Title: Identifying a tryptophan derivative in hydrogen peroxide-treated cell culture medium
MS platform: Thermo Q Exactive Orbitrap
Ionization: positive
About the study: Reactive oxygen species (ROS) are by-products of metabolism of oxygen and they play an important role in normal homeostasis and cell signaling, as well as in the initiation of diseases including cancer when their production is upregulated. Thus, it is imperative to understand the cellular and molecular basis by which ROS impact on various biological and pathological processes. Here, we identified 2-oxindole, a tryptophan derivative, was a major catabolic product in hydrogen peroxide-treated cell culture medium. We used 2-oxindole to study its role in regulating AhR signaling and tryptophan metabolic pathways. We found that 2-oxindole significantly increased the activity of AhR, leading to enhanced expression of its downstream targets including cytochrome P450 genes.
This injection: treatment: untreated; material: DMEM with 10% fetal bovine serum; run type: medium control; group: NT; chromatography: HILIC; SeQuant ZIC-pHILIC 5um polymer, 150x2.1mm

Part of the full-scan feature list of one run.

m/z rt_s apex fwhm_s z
214.9418 603 3.3e4 13 -
326.0812 603 3.2e4 9 -
130.0499 603 3.1e4 25 -
292.0348 603 2.6e4 9 -
275.0858 605 7.6e4 10 -
231.1097 605 3.3e4 10 -
252.1071 606 3.6e5 8 1
264.1069 606 8.9e4 16 1
256.1140 606 4.5e4 10 -
101.0172 606 4.1e4 13 -
132.0655 606 3.3e4 23 -
191.9984 606 2.6e4 7 -
163.1326 608 1.6e5 127 -
287.1278 608 1.1e5 11 -
148.0966 608 1.0e5 12 -
120.0657 608 9.4e4 14 -
162.0759 608 6.4e4 10 -
148.0602 608 5.9e4 16 -
343.0045 608 3.0e4 24 -
177.0877 609 3.3e5 10 -
199.1801 609 3.2e5 27 -
381.1081 609 9.0e4 11 -
380.1112 609 6.6e4 11 -
90.0555 609 6.0e4 23 -
237.1130 609 3.6e4 15 -
386.0910 609 2.7e4 11 -
183.0861 610 2.4e5 10 1
212.1510 610 1.2e5 21 -
304.0857 610 7.6e4 10 -
287.0589 610 3.5e4 10 -
200.1124 610 3.4e4 11 -
165.0756 610 3.2e4 10 -
332.0943 610 2.7e4 10 -
183.9956 610 2.7e4 29 -
274.0913 612 9.0e4 14 1
233.1061 612 8.3e4 15 -
291.1307 612 6.3e4 13 -
290.1337 612 4.8e4 13 -
129.0547 612 3.6e4 10 -
193.0814 612 2.7e4 19 -
